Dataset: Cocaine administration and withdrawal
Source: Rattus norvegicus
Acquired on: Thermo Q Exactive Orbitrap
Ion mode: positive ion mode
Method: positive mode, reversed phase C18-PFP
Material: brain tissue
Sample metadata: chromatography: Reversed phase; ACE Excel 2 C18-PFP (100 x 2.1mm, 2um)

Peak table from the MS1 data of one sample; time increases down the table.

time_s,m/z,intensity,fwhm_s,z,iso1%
276,615.1,4.9e4,2,-,-
276,498.2,4.9e4,2,-,-
276,619.9,4.6e4,3,-,-
276,499.2,3.2e4,2,1,48
276,208.0,1.4e5,2,-,-
276,317.3,4.9e4,2,-,-
276,619.4,4.2e4,4,-,-
276,339.3,3.7e4,3,-,-
276,344.1,3.6e4,3,-,-
276,389.3,3.6e4,2,-,-
276,514.9,1.1e5,2,-,-
276,639.1,9.5e4,2,1,60
276,516.0,6.0e4,2,-,-
276,191.1,6.0e4,2,-,-
276,511.7,5.3e4,2,-,-
276,630.5,4.9e4,3,-,-
276,316.2,4.4e4,2,-,-
276,241.1,3.9e4,3,-,-
276,626.4,3.6e4,3,-,-
276,629.2,3.2e4,2,-,-
277,523.8,1.2e5,2,-,-
277,177.1,1.1e5,3,-,-
277,650.2,1.1e5,2,1,28
277,641.5,4.9e4,2,-,-
277,516.9,4.1e4,2,1,44
277,520.3,4.0e4,2,-,-
277,522.4,3.6e4,3,-,-
277,245.2,3.3e4,3,-,-
277,524.8,7.6e4,2,-,-
277,521.3,3.4e4,3,-,-
278,661.2,1.2e5,2,1,29
278,532.6,1.1e5,3,-,-
278,175.0,5.7e4,71,-,-
278,394.4,3.9e4,2,-,-
278,657.0,3.6e4,3,1,62
278,663.6,3.2e4,3,1,41
278,672.2,1.1e5,2,1,46
278,533.5,7.1e4,2,-,-
278,543.3,6.1e4,3,1,49
278,534.6,5.5e4,3,-,-
